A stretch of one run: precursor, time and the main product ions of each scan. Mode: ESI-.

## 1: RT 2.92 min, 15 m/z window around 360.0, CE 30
  [55.9721,26]
  [86.8523,29]
  [146.9604,35]
  [151.9698,32]
  [183.0103,49]
  [196.9421,87]
  [200.0206,37]
  [215.9975,65]
  [236.9057,95]
  [243.9918,87]
  [264.9014,94]
  [308.8918,76]
  [326.9009,100]
  [355.1592,39]

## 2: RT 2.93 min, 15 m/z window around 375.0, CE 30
  [50.6357,18]
  [66.0535,18]
  [116.0490,56]
  [146.9602,34]
  [163.6666,21]
  [170.0034,100]
  [215.9974,63]
  [228.0126,26]
  [264.9029,32]
  [352.1562,23]

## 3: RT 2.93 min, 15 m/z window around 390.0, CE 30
  [61.1648,35]
  [62.3795,37]
  [87.0072,47]
  [94.4674,45]
  [116.0488,41]
  [146.9595,77]
  [148.9554,36]
  [167.1727,40]
  [174.9550,100]
  [210.9014,47]
  [215.9762,46]
  [215.9967,50]
  [244.5256,40]
  [330.8781,51]

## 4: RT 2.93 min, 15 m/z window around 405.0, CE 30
  [87.0073,29]
  [116.0489,82]
  [120.9606,59]
  [146.9602,85]
  [148.9559,100]
  [174.9552,50]
  [200.0196,49]
  [215.9973,50]
  [222.9229,32]
  [224.9832,29]
  [278.9149,62]
  [330.8823,33]
  [350.9550,31]
  [371.9420,30]

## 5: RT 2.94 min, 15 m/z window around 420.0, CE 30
  [51.7433,19]
  [59.8832,20]
  [62.0684,21]
  [70.4016,18]
  [72.0062,18]
  [116.0494,43]
  [146.9603,62]
  [148.9552,29]
  [151.0013,28]
  [174.9557,69]
  [215.9977,84]
  [243.9925,100]
  [259.9995,33]

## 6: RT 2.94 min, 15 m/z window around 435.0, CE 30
  [54.9706,18]
  [70.7549,15]
  [102.8180,21]
  [116.0490,20]
  [146.9594,100]
  [164.6343,19]
  [174.2318,20]
  [174.9557,89]
  [224.8408,19]
  [236.9035,24]
  [264.9047,21]
  [290.9128,22]
  [382.8601,26]
  [411.1646,20]

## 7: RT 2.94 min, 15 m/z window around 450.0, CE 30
  [59.6079,50]
  [61.9869,49]
  [111.1232,57]
  [118.1933,67]
  [118.9648,63]
  [146.9602,100]

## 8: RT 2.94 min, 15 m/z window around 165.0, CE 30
  [68.9943,100]
  [116.0492,23]
  [116.9271,4]
  [117.0526,2]

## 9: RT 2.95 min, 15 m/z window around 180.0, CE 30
  [68.9943,2]
  [90.9699,2]
  [111.0802,2]
  [112.9842,4]
  [118.9649,60]
  [143.9316,2]
  [146.9600,100]
  [147.9638,2]
  [150.9530,3]
  [154.9462,10]
  [174.9549,6]
  [177.0184,7]

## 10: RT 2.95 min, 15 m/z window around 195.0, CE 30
  [61.9869,42]
  [139.1115,100]
  [143.9315,31]
  [150.9144,77]
  [153.9126,28]
  [155.1066,28]
  [160.8410,72]
  [162.8381,84]
  [164.8355,33]
  [168.9624,41]
  [170.9363,48]
  [172.8850,36]
  [183.1015,26]
  [194.9048,53]

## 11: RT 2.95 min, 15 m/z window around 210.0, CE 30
  [116.9272,16]
  [142.9237,34]
  [144.0078,35]
  [151.0025,37]
  [152.9704,15]
  [160.9343,14]
  [169.1222,11]
  [177.9020,14]
  [180.9650,100]
  [181.9650,19]
  [182.9623,18]
  [186.9138,14]
  [197.9901,14]
  [207.0113,12]

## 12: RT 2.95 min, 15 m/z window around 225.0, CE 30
  [116.0491,40]
  [142.9237,12]
  [160.0395,12]
  [168.9477,10]
  [170.9432,9]
  [177.9022,10]
  [178.9319,26]
  [184.8763,11]
  [185.8742,9]
  [196.9427,100]
  [198.9384,15]
  [200.0194,31]
  [201.0073,15]
  [224.9376,10]

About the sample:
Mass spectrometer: Thermo Q Exactive Orbitrap
This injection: run type: standard; method: negative ion mode, C18 reversed phase; material: small molecule standard mixes; sample source: standards (STD); pulldowngroup: standards; chromatography: Reversed phase; Thermo Hypersil GOLD aQ C18 (100 x 2.1mm,1.9um)
Dataset: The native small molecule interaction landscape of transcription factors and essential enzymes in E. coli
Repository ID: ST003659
